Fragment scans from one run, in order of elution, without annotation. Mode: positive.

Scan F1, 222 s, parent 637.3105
m/z | 129.1015 | 213.0863 | 226.1187 | 244.1285 | 215.1380 | 209.0948 | 234.1435 | 544.2050 | 240.1333 | 344.1270 | 624.3412 | 147.1124 | 362.2377 | 130.1044 | 102.0552 | 391.1959 | 332.1237 | 637.3092
RelativeIntensity | 100 | 44 | 29 | 23 | 18 | 14 | 14 | 14 | 13 | 13 | 13 | 12 | 12 | 12 | 12 | 11 | 11 | 10

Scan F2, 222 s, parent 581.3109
m/z | 215.1366 | 563.2819 | 326.1726 | 197.1276 | 173.0938 | 145.0976 | 268.1299 | 120.0808 | 286.1338 | 201.1201 | 466.2192 | 185.0959 | 136.0747 | 387.2214 | 129.1007 | 175.1213 | 296.1212 | 379.1963
RelativeIntensity | 100 | 49 | 43 | 42 | 40 | 35 | 30 | 30 | 28 | 28 | 26 | 26 | 25 | 23 | 23 | 20 | 18 | 17

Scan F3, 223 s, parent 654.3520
m/z | 136.0740 | 226.1187 | 129.1012 | 409.2213 | 201.1221 | 175.1173 | 171.0732 | 265.1137 | 230.1128 | 592.3030 | 110.0713 | 228.1368 | 268.1691 | 158.0872 | 545.2982 | 317.1909 | 574.2948 | 361.1714
RelativeIntensity | 100 | 70 | 67 | 54 | 52 | 51 | 50 | 45 | 35 | 32 | 32 | 31 | 30 | 30 | 30 | 30 | 28 | 27

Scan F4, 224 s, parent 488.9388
m/z | 187.1433 | 129.1014 | 147.1118 | 226.1173 | 215.1352 | 142.1221 | 169.1307 | 197.1290 | 120.0802 | 130.0851 | 347.2261 | 209.0908 | 345.1357 | 183.1495 | 230.1147 | 185.0892 | 152.1048 | 201.1217
RelativeIntensity | 100 | 53 | 46 | 35 | 25 | 25 | 20 | 18 | 17 | 17 | 17 | 16 | 15 | 13 | 13 | 12 | 12 | 12

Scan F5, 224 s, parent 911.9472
m/z | 911.9459 | 387.1498 | 316.1131 | 388.1517 | 227.0664 | 245.0764 | 260.1950 | 486.2173 | 317.1143 | 705.4152 | 288.1191 | 147.1124 | 375.2209 | 604.3683 | 902.9412 | 187.0723 | 369.1360 | 702.2851
RelativeIntensity | 100 | 97 | 88 | 28 | 25 | 24 | 19 | 17 | 14 | 13 | 13 | 11 | 10 | 10 | 9 | 7 | 7 | 7

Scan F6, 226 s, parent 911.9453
m/z | 316.1118 | 911.9462 | 387.1495 | 215.1410 | 288.1177 | 702.2913 | 245.0819 | 227.0648 | 317.1141 | 187.1422 | 262.1197 | 388.1483 | 147.1126 | 705.4213 | 375.2194 | 790.3882 | 260.1890 | 719.3948
RelativeIntensity | 100 | 69 | 56 | 25 | 24 | 18 | 18 | 17 | 17 | 14 | 14 | 13 | 12 | 12 | 12 | 12 | 12 | 11

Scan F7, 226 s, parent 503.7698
m/z | 136.0746 | 212.1013 | 129.1008 | 201.1218 | 120.0797 | 171.1102 | 294.1825 | 283.1402 | 147.1136 | 175.1160 | 159.0920 | 337.6829 | 171.0726 | 137.0786 | 187.1404 | 359.1731 | 391.1921 | 130.0870
RelativeIntensity | 100 | 44 | 37 | 31 | 29 | 26 | 21 | 21 | 20 | 18 | 16 | 15 | 15 | 14 | 14 | 13 | 13 | 12

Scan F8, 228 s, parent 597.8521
m/z | 200.1376 | 282.1675 | 379.2212 | 563.3324 | 325.1850 | 211.1442 | 330.6907 | 379.7182 | 466.2756 | 183.1497 | 155.1167 | 126.0541 | 228.1329 | 195.1131 | 187.1068 | 183.1129 | 120.0806 | 231.0975
RelativeIntensity | 100 | 71 | 70 | 69 | 50 | 48 | 46 | 44 | 44 | 43 | 38 | 28 | 27 | 27 | 24 | 22 | 20 | 19

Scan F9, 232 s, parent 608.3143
m/z | 244.1652 | 249.1228 | 183.1482 | 231.1102 | 211.1438 | 120.0788 | 276.1351 | 226.1558 | 259.1064 | 201.1228 | 129.1020 | 355.1986 | 310.2100 | 502.2466 | 186.0902 | 101.0714 | 229.1167 | 181.0969
RelativeIntensity | 100 | 59 | 53 | 52 | 47 | 42 | 35 | 35 | 29 | 28 | 28 | 26 | 24 | 21 | 21 | 21 | 20 | 19

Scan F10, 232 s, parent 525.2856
m/z | 129.1010 | 204.1329 | 173.1277 | 187.1064 | 155.0801 | 201.1224 | 173.0940 | 155.1163 | 154.0974 | 110.0577 | 283.1326 | 199.0743 | 200.1017 | 188.1011 | 136.0764 | 337.1848 | 355.1960 | 213.0836
RelativeIntensity | 100 | 69 | 69 | 62 | 60 | 47 | 40 | 34 | 34 | 33 | 33 | 33 | 32 | 31 | 30 | 30 | 29 | 27

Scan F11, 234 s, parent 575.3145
m/z | 157.1323 | 185.1293 | 201.1229 | 300.1538 | 215.1384 | 120.0786 | 475.2962 | 229.1171 | 243.1361 | 129.1011 | 344.1414 | 235.1077 | 301.1559 | 286.1799 | 216.1379 | 202.1268 | 217.1366 | 199.1064
RelativeIntensity | 100 | 76 | 72 | 50 | 48 | 42 | 42 | 37 | 35 | 28 | 27 | 26 | 23 | 20 | 18 | 16 | 15 | 15

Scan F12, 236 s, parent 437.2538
m/z | 201.1225 | 147.0435 | 204.1017 | 292.2031 | 204.1327 | 317.2189 | 275.1723 | 129.1004 | 216.0989 | 173.1258 | 120.0795 | 185.0972 | 110.0703 | 147.1119 | 130.0856 | 301.1863 | 202.1258 | 141.1037
RelativeIntensity | 100 | 66 | 53 | 43 | 29 | 23 | 22 | 20 | 17 | 16 | 16 | 15 | 15 | 15 | 13 | 13 | 13 | 12

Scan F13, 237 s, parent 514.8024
m/z | 251.1195 | 120.0793 | 206.0985 | 446.2592 | 248.1582 | 104.0509 | 129.1008 | 147.1104 | 171.1118 | 349.2089 | 181.0972 | 288.1349 | 130.0639 | 279.1179 | 185.1261 | 252.1232 | 447.2588 | 199.1065
RelativeIntensity | 100 | 93 | 68 | 48 | 36 | 31 | 27 | 25 | 25 | 23 | 19 | 19 | 19 | 19 | 18 | 18 | 17 | 17

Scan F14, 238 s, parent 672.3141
m/z | 120.0807 | 159.0901 | 173.1282 | 129.1020 | 136.0745 | 110.0712 | 263.1041 | 201.1235 | 298.1613 | 130.0837 | 672.3112 | 199.1038 | 376.1412 | 228.1035 | 119.0486 | 505.2168 | 202.1286 | 258.1449
RelativeIntensity | 100 | 69 | 58 | 38 | 38 | 27 | 26 | 25 | 22 | 22 | 21 | 21 | 20 | 19 | 19 | 18 | 17 | 16

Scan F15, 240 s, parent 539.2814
m/z | 243.1308 | 197.1279 | 129.1020 | 173.1261 | 110.0715 | 215.1396 | 198.1299 | 132.1012 | 120.0772 | 201.1210 | 187.1434 | 161.0386 | 171.1139 | 229.1192 | 167.0879 | 364.7034 | 302.1668 | 104.0556
RelativeIntensity | 100 | 94 | 88 | 71 | 48 | 47 | 47 | 47 | 45 | 43 | 41 | 37 | 35 | 34 | 31 | 31 | 30 | 30

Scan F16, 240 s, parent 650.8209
m/z | 216.0980 | 136.0746 | 273.1176 | 487.2649 | 201.1230 | 541.3453 | 143.0824 | 120.0790 | 187.1483 | 199.0666 | 261.1563 | 143.1138 | 386.2044 | 358.2066 | 229.1513 | 254.1440 | 217.0997 | 350.1387
RelativeIntensity | 100 | 54 | 46 | 46 | 43 | 40 | 36 | 35 | 34 | 33 | 32 | 29 | 29 | 24 | 23 | 23 | 23 | 23

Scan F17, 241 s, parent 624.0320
m/z | 622.0286 | 540.0042 | 477.9878 | 558.0161 | 455.9850 | 475.9913 | 393.9704 | 415.9722
RelativeIntensity | 100 | 12 | 5 | 4 | 3 | 3 | 2 | 2

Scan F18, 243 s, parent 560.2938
m/z | 133.0585 | 131.0807 | 159.0874 | 275.1705 | 170.0586 | 244.0937 | 417.1410 | 129.1017 | 136.0737 | 199.1423 | 258.1431 | 187.1431 | 245.1115 | 169.1310 | 120.0780 | 110.0697 | 171.1111 | 187.0666
RelativeIntensity | 100 | 93 | 58 | 54 | 53 | 50 | 50 | 49 | 48 | 46 | 45 | 45 | 44 | 43 | 43 | 43 | 41 | 40

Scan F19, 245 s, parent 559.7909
m/z | 129.1025 | 131.0816 | 185.0910 | 120.0787 | 110.0716 | 318.0923 | 329.0808 | 159.0780 | 217.0838 | 147.1096 | 175.0685 | 171.1133 | 275.1718 | 136.0748 | 283.1391 | 447.2269 | 458.2276 | 141.1011
RelativeIntensity | 100 | 93 | 58 | 51 | 45 | 43 | 43 | 41 | 41 | 41 | 41 | 40 | 40 | 38 | 38 | 37 | 35 | 35

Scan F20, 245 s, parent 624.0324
m/z | 622.0289 | 540.0045 | 477.9897 | 558.0140 | 393.9717 | 475.9922 | 624.0328 | 455.9863
RelativeIntensity | 100 | 11 | 5 | 4 | 3 | 3 | 2 | 2

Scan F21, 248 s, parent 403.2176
m/z | 129.1014 | 159.1111 | 185.0924 | 217.1403 | 120.0821 | 147.1119 | 130.0847 | 136.0753 | 115.9618 | 223.1035 | 242.1797 | 389.1802 | 391.2321 | 256.0929 | 215.1436 | 213.1248 | 186.0952 | 213.0878
RelativeIntensity | 100 | 75 | 64 | 37 | 37 | 37 | 34 | 30 | 26 | 23 | 23 | 21 | 20 | 20 | 19 | 19 | 18 | 18

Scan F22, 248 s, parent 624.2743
m/z | 622.0281 | 540.0040 | 477.9888 | 558.0140 | 393.9692 | 475.9921 | 455.9868 | 415.9706 | 261.0883 | 541.0084 | 331.9530
RelativeIntensity | 100 | 13 | 6 | 5 | 4 | 3 | 3 | 3 | 2 | 2 | 2

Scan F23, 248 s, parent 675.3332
m/z | 129.1010 | 675.3361 | 187.1035 | 366.1262 | 213.0866 | 244.1342 | 136.0771 | 201.1225 | 629.3171 | 263.0987 | 120.0786 | 288.1129 | 101.0676 | 226.1192 | 110.0669 | 433.2787 | 235.1078 | 203.0869
RelativeIntensity | 100 | 56 | 40 | 33 | 31 | 30 | 27 | 27 | 27 | 26 | 25 | 24 | 24 | 24 | 23 | 22 | 21 | 19

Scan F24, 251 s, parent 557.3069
m/z | 120.0798 | 183.1474 | 231.1131 | 129.1013 | 249.1220 | 211.1437 | 136.0720 | 226.1557 | 147.1149 | 185.1611 | 228.1350 | 187.0990 | 246.1792 | 400.2207 | 184.1512 | 387.1703 | 215.1364 | 227.1011
RelativeIntensity | 100 | 88 | 80 | 75 | 65 | 50 | 44 | 43 | 39 | 36 | 35 | 34 | 34 | 34 | 33 | 33 | 32 | 32

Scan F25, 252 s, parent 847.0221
m/z | 159.0917 | 278.1524 | 129.1014 | 498.2388 | 226.1178 | 530.7271 | 627.2729 | 441.2148 | 187.0854 | 775.3496 | 522.7349 | 136.0736 | 331.1151 | 316.1208 | 364.1647 | 448.1804 | 345.1905 | 445.1700
RelativeIntensity | 100 | 69 | 65 | 60 | 51 | 50 | 48 | 41 | 39 | 37 | 37 | 37 | 34 | 33 | 33 | 32 | 32 | 32

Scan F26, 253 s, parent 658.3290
m/z | 143.1171 | 201.1223 | 120.0783 | 129.0999 | 171.1129 | 183.1508 | 155.0807 | 226.1163 | 229.1181 | 175.1168 | 159.0900 | 514.2688 | 173.1254 | 507.7523 | 269.1263 | 533.2638 | 136.0727 | 530.2858
RelativeIntensity | 100 | 45 | 37 | 37 | 35 | 33 | 32 | 32 | 30 | 29 | 29 | 27 | 27 | 25 | 24 | 24 | 24 | 24

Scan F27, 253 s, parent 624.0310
m/z | 622.0287 | 540.0051 | 477.9881 | 558.0157 | 475.9913 | 393.9705 | 455.9870 | 624.0311 | 413.9753 | 415.9709
RelativeIntensity | 100 | 12 | 5 | 3 | 3 | 3 | 3 | 3 | 2 | 2

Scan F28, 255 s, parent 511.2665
m/z | 157.1322 | 201.1220 | 494.2712 | 229.1175 | 175.1183 | 185.1276 | 259.1406 | 300.1535 | 235.1094 | 344.1431 | 120.0798 | 110.0698 | 263.1020 | 185.0906 | 158.1381 | 129.1035 | 158.0924 | 495.2667
RelativeIntensity | 100 | 69 | 59 | 44 | 35 | 30 | 28 | 27 | 27 | 22 | 21 | 19 | 14 | 13 | 12 | 12 | 12 | 11

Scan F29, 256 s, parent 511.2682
m/z | 157.1325 | 201.1224 | 494.2703 | 120.0792 | 185.1268 | 235.1075 | 229.1184 | 158.0950 | 175.1186 | 263.1017 | 300.1565 | 259.1383 | 344.1446 | 330.1756 | 158.1350 | 187.1085 | 185.0896 | 276.1634
RelativeIntensity | 100 | 77 | 62 | 36 | 34 | 27 | 26 | 24 | 24 | 23 | 22 | 20 | 18 | 16 | 15 | 14 | 14 | 14

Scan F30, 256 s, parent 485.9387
m/z | 294.1688 | 136.0743 | 201.1236 | 173.1280 | 175.1194 | 266.1689 | 249.1457 | 213.0858 | 235.1196 | 401.2882 | 158.0922 | 199.1785 | 159.1135 | 157.1070 | 271.1750 | 277.1386 | 288.2040 | 434.2619
RelativeIntensity | 100 | 65 | 60 | 54 | 52 | 51 | 44 | 41 | 37 | 36 | 36 | 33 | 31 | 31 | 30 | 29 | 29 | 26

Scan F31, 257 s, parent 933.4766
m/z | 933.4835 | 175.1212 | 358.1810 | 472.2438 | 427.1903 | 227.0994 | 104.0501 | 217.1346 | 445.2169 | 302.1458 | 258.1429 | 330.1775 | 440.2067 | 559.2866 | 245.0981 | 158.0919 | 485.2225 | 736.8620
RelativeIntensity | 100 | 10 | 7 | 5 | 5 | 5 | 5 | 5 | 5 | 4 | 4 | 4 | 4 | 4 | 4 | 4 | 4 | 4

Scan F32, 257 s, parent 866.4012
m/z | 866.3997 | 333.1926 | 263.1027 | 159.0918 | 120.0793 | 433.1675 | 491.2636 | 376.1428 | 261.1229 | 534.2209 | 320.1177 | 579.2161 | 678.3455 | 848.3688 | 753.3454 | 606.2990 | 614.2886 | 147.1136
RelativeIntensity | 100 | 37 | 29 | 28 | 19 | 16 | 15 | 14 | 13 | 13 | 12 | 11 | 10 | 10 | 9 | 9 | 9 | 9

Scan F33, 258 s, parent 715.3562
m/z | 136.0750 | 286.1370 | 253.1178 | 120.0773 | 129.1034 | 157.0958 | 247.1054 | 171.1139 | 383.1797 | 300.1480 | 137.0793 | 187.0680 | 203.1045 | 426.3058 | 700.3021 | 229.1611 | 265.1143 | 581.9678
RelativeIntensity | 100 | 24 | 19 | 18 | 17 | 17 | 16 | 15 | 15 | 13 | 13 | 12 | 10 | 10 | 10 | 10 | 10 | 10

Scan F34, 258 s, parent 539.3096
m/z | 129.1034 | 246.1799 | 120.0795 | 361.2069 | 226.1182 | 312.1856 | 173.1356 | 159.0873 | 130.0999 | 197.1295 | 187.0659 | 243.1383 | 201.1215 | 102.0542 | 147.1127 | 295.1407 | 316.1247 | 171.1134
RelativeIntensity | 100 | 39 | 37 | 36 | 32 | 31 | 30 | 27 | 27 | 27 | 26 | 25 | 23 | 22 | 22 | 21 | 20 | 20

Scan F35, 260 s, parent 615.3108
m/z | 173.1276 | 240.1319 | 129.1018 | 244.1257 | 136.0712 | 226.1194 | 155.0784 | 217.0800 | 201.1259 | 261.1570 | 227.1063 | 211.1461 | 110.0679 | 120.0811 | 213.0863 | 171.1122 | 187.1044 | 243.1346
RelativeIntensity | 100 | 28 | 27 | 26 | 26 | 23 | 22 | 21 | 20 | 20 | 19 | 19 | 19 | 19 | 18 | 18 | 18 | 17

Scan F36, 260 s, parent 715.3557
m/z | 136.0750 | 217.1193 | 157.0990 | 102.0525 | 199.1054 | 214.1499 | 242.1467 | 110.0730 | 215.1442 | 453.1956 | 283.1296 | 253.1204 | 187.1040 | 236.0955 | 129.0999 | 558.3044 | 171.1109 | 211.1397
RelativeIntensity | 100 | 25 | 22 | 22 | 21 | 20 | 20 | 19 | 19 | 19 | 18 | 17 | 17 | 17 | 17 | 17 | 16 | 16

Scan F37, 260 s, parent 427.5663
m/z | 120.0801 | 207.1115 | 129.1013 | 244.1658 | 215.1392 | 162.0909 | 244.1259 | 144.0794 | 226.1179 | 197.1254 | 103.0529 | 277.1183 | 249.1235 | 235.1111 | 147.1133 | 414.2354 | 121.0824 | 130.0905
RelativeIntensity | 100 | 53 | 35 | 25 | 25 | 17 | 17 | 15 | 13 | 12 | 11 | 11 | 10 | 9 | 9 | 8 | 8 | 8

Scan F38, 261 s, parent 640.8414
m/z | 254.1496 | 237.1226 | 272.1597 | 120.0763 | 361.1527 | 327.1994 | 207.1118 | 129.1019 | 244.1621 | 215.1376 | 189.0661 | 235.1037 | 203.0878 | 197.1282 | 166.0864 | 364.1539 | 229.0968 | 213.1597
RelativeIntensity | 100 | 62 | 53 | 44 | 42 | 38 | 37 | 35 | 33 | 33 | 32 | 32 | 30 | 29 | 28 | 27 | 26 | 25

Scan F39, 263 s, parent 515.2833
m/z | 129.1006 | 486.2975 | 120.0803 | 136.0747 | 201.1218 | 171.1089 | 173.1301 | 110.0669 | 226.1162 | 197.1253 | 243.1452 | 228.1349 | 186.1207 | 315.1705 | 340.1975 | 209.0935 | 229.1156 | 166.0827
RelativeIntensity | 100 | 97 | 81 | 60 | 46 | 45 | 41 | 39 | 38 | 36 | 35 | 34 | 34 | 34 | 34 | 32 | 29 | 29

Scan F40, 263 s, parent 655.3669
m/z | 201.1231 | 157.1329 | 555.3621 | 136.0739 | 159.0888 | 229.1157 | 129.1017 | 244.1643 | 185.1614 | 313.1487 | 202.1253 | 211.1418 | 217.0767 | 345.2273 | 185.1280 | 373.2073 | 283.1031 | 200.1378
RelativeIntensity | 100 | 63 | 49 | 43 | 33 | 33 | 31 | 31 | 29 | 28 | 25 | 24 | 24 | 23 | 23 | 23 | 22 | 22

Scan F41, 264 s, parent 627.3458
m/z | 226.1173 | 141.1015 | 200.1382 | 169.0979 | 297.1591 | 604.0013 | 199.1067 | 198.1218 | 183.1113 | 624.0295 | 603.6668 | 279.1430 | 228.1311 | 129.1007 | 325.1841 | 171.1111 | 181.0970 | 120.0790
RelativeIntensity | 100 | 69 | 63 | 54 | 52 | 51 | 51 | 50 | 48 | 48 | 42 | 38 | 37 | 35 | 31 | 30 | 30 | 28

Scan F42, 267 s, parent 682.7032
m/z | 173.1281 | 201.1220 | 622.0273 | 129.1017 | 229.1170 | 120.0795 | 159.0911 | 330.1640 | 325.1864 | 213.0909 | 189.0834 | 235.1012 | 243.1322 | 155.0810 | 187.1062 | 199.0739 | 313.1882 | 136.0725
RelativeIntensity | 100 | 83 | 52 | 43 | 36 | 34 | 32 | 29 | 24 | 24 | 23 | 22 | 22 | 22 | 20 | 19 | 18 | 18

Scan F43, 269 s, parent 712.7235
m/z | 173.1270 | 157.1325 | 185.1258 | 292.1404 | 344.1458 | 201.1236 | 129.1015 | 415.1851 | 486.2245 | 261.1570 | 204.1276 | 712.7235 | 175.1170 | 372.1856 | 537.8107 | 251.1493 | 651.0151 | 136.0732
RelativeIntensity | 100 | 74 | 72 | 70 | 69 | 54 | 49 | 48 | 42 | 39 | 38 | 38 | 37 | 37 | 37 | 36 | 35 | 34

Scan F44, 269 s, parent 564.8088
m/z | 286.1391 | 175.1167 | 201.1223 | 171.1108 | 159.0891 | 143.1162 | 120.0802 | 560.2934 | 229.1195 | 129.0995 | 136.0737 | 110.0705 | 213.0889 | 147.1121 | 211.1413 | 202.1213 | 183.1474 | 419.1972
RelativeIntensity | 100 | 75 | 74 | 54 | 48 | 41 | 39 | 37 | 35 | 34 | 31 | 27 | 26 | 24 | 23 | 23 | 22 | 22

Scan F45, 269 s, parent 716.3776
m/z | 344.1428 | 486.2176 | 415.1823 | 136.0737 | 185.1283 | 157.1342 | 110.0705 | 302.0996 | 599.3007 | 487.2255 | 372.1953 | 243.1053 | 374.1670 | 373.1310 | 187.1062 | 256.1661 | 303.0973 | 129.0994
RelativeIntensity | 100 | 76 | 66 | 58 | 47 | 45 | 32 | 32 | 30 | 30 | 26 | 26 | 26 | 25 | 25 | 23 | 23 | 22

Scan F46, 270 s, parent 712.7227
m/z | 173.1279 | 157.1339 | 201.1209 | 261.1563 | 486.2205 | 129.1031 | 405.2221 | 185.1265 | 110.0714 | 292.1407 | 120.0809 | 158.1357 | 503.2581 | 375.2223 | 371.1953 | 174.1323 | 187.1470 | 169.1316
RelativeIntensity | 100 | 93 | 91 | 74 | 71 | 58 | 56 | 50 | 49 | 48 | 46 | 42 | 40 | 38 | 37 | 36 | 35 | 34

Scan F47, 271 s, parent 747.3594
m/z | 201.1219 | 229.1178 | 300.1557 | 371.1875 | 129.1024 | 415.2255 | 301.1499 | 284.1600 | 511.2810 | 185.0974 | 185.1623 | 244.0900 | 156.1007 | 167.0823 | 242.1556 | 274.1370 | 230.1192 | 438.1815
RelativeIntensity | 100 | 91 | 85 | 56 | 34 | 33 | 33 | 33 | 30 | 27 | 27 | 26 | 25 | 25 | 24 | 24 | 24 | 24

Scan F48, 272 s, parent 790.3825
m/z | 136.0762 | 350.1356 | 235.1098 | 207.1112 | 167.0799 | 383.1866 | 351.1406 | 660.3286 | 173.1268 | 231.0932 | 660.8449 | 346.1271 | 363.1536 | 661.3428 | 229.1203 | 120.0777 | 474.1880 | 175.1159
RelativeIntensity | 100 | 89 | 72 | 64 | 54 | 50 | 46 | 46 | 42 | 41 | 38 | 37 | 37 | 37 | 33 | 33 | 31 | 28

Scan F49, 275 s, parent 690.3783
m/z | 244.1637 | 120.0799 | 690.3784 | 207.1106 | 277.1173 | 129.1030 | 235.1059 | 316.1660 | 187.1081 | 249.1224 | 244.1304 | 657.3936 | 364.1504 | 197.1292 | 640.8495 | 561.3020 | 463.2170 | 390.2007
RelativeIntensity | 100 | 80 | 56 | 44 | 44 | 43 | 38 | 36 | 34 | 32 | 27 | 25 | 23 | 22 | 20 | 20 | 20 | 18

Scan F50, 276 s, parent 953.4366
m/z | 913.9616 | 913.4592 | 914.4683 | 244.1654 | 914.9696 | 915.4734 | 245.1697 | 592.8260 | 876.4337 | 661.8119 | 343.2350 | 226.1529 | 195.1082 | 662.3168 | 744.7271 | 610.2878 | 429.7188 | 344.1483
RelativeIntensity | 100 | 84 | 54 | 38 | 22 | 15 | 12 | 9 | 8 | 8 | 7 | 7 | 7 | 7 | 7 | 6 | 6 | 6

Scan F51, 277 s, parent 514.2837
m/z | 213.0868 | 201.1235 | 173.1285 | 185.0894 | 104.0516 | 301.1869 | 120.0789 | 186.0905 | 143.0793 | 129.1018 | 229.1211 | 251.1483 | 191.0853 | 102.0541 | 110.0688 | 343.1516 | 441.1981 | 337.2484
RelativeIntensity | 100 | 100 | 62 | 48 | 45 | 45 | 44 | 44 | 41 | 39 | 37 | 30 | 29 | 28 | 28 | 28 | 26 | 26

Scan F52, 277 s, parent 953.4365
m/z | 913.4598 | 913.9632 | 914.4698 | 244.1641 | 914.9704 | 136.0754 | 204.0863 | 660.8202 | 343.2272 | 735.3923 | 245.1651 | 209.1291 | 484.2100 | 610.2764 | 546.2493 | 245.0750 | 949.5026 | 120.0798
RelativeIntensity | 100 | 76 | 53 | 42 | 39 | 16 | 14 | 13 | 13 | 13 | 13 | 11 | 11 | 11 | 11 | 11 | 10 | 10

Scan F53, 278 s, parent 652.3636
m/z | 213.1586 | 185.1631 | 495.7636 | 227.1019 | 288.2012 | 496.2642 | 199.1089 | 171.1122 | 129.1001 | 488.2813 | 340.1838 | 175.1197 | 546.2844 | 314.2068 | 136.0762 | 496.7694 | 228.1058 | 158.0930
RelativeIntensity | 100 | 82 | 50 | 49 | 35 | 34 | 33 | 29 | 29 | 27 | 27 | 26 | 26 | 25 | 23 | 21 | 16 | 16

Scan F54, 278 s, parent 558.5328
m/z | 129.1010 | 173.1292 | 217.0866 | 328.1111 | 201.1211 | 226.1556 | 245.0790 | 405.2194 | 491.1719 | 237.1274 | 214.1553 | 286.1375 | 346.1202 | 183.1129 | 110.0696 | 155.1137 | 348.1515 | 120.0813
RelativeIntensity | 100 | 96 | 44 | 44 | 40 | 37 | 36 | 36 | 32 | 31 | 31 | 30 | 29 | 28 | 27 | 25 | 25 | 25

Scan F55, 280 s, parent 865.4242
m/z | 300.1544 | 185.1266 | 344.1490 | 263.1029 | 334.1345 | 136.0758 | 528.2582 | 201.1225 | 633.2878 | 386.2520 | 675.3246 | 371.1929 | 563.2501 | 562.2458 | 847.4060 | 385.2431 | 320.1594 | 457.2155
RelativeIntensity | 100 | 92 | 59 | 48 | 48 | 43 | 43 | 38 | 36 | 34 | 33 | 33 | 32 | 31 | 30 | 28 | 28 | 28

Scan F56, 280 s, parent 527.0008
m/z | 129.1016 | 136.0751 | 130.0855 | 120.0790 | 240.1332 | 171.1106 | 110.0694 | 159.0875 | 104.0511 | 187.1050 | 201.1240 | 147.1107 | 143.1198 | 186.1223 | 278.1516 | 141.1006 | 285.1477 | 288.1341
RelativeIntensity | 100 | 78 | 61 | 57 | 50 | 46 | 37 | 34 | 32 | 32 | 30 | 29 | 29 | 29 | 28 | 27 | 27 | 26

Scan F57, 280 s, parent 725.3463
m/z | 284.1228 | 213.0839 | 329.1525 | 157.1369 | 229.1588 | 243.1313 | 199.1052 | 246.1433 | 136.0738 | 226.1173 | 186.1294 | 397.2033 | 238.1340 | 120.0782 | 285.1302 | 129.1042 | 147.0789 | 183.1452
RelativeIntensity | 100 | 53 | 25 | 22 | 21 | 20 | 19 | 19 | 19 | 19 | 18 | 17 | 17 | 15 | 15 | 15 | 15 | 15

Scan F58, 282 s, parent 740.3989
m/z | 300.1548 | 136.0747 | 120.0795 | 171.1110 | 187.0703 | 387.2701 | 740.4000 | 175.1176 | 143.1185 | 402.1995 | 685.4238 | 265.1156 | 102.0553 | 435.2276 | 274.1851 | 382.2070 | 571.3881 | 186.0890
RelativeIntensity | 100 | 89 | 73 | 68 | 65 | 62 | 60 | 53 | 43 | 38 | 35 | 34 | 33 | 31 | 28 | 27 | 26 | 25

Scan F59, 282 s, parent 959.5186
m/z | 244.1642 | 959.5133 | 136.0741 | 480.1634 | 593.2609 | 565.2506 | 410.2765 | 679.3064 | 650.2834 | 336.1158 | 547.2377 | 433.2067 | 430.2263 | 884.4960 | 605.8691 | 497.2120 | 575.2520 | 245.1655
RelativeIntensity | 100 | 47 | 37 | 21 | 20 | 18 | 17 | 17 | 17 | 16 | 16 | 15 | 14 | 14 | 14 | 14 | 13 | 13

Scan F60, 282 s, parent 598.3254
m/z | 400.2657 | 211.1436 | 311.1742 | 183.1474 | 343.1495 | 463.7764 | 306.1506 | 225.0988 | 463.2725 | 129.1017 | 286.1284 | 120.0804 | 263.1351 | 587.2285 | 187.1071 | 520.2566 | 226.1124 | 226.0842
RelativeIntensity | 100 | 42 | 41 | 35 | 30 | 29 | 28 | 26 | 26 | 26 | 26 | 25 | 25 | 25 | 24 | 24 | 22 | 22

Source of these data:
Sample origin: Mus musculus
Instrument: maXis
Preparation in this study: Aqueous and organic extraction fractions; LC-MS on a Bruker maXis QTOF.
Extract: aqueous
Study: Mouse dataset
Repository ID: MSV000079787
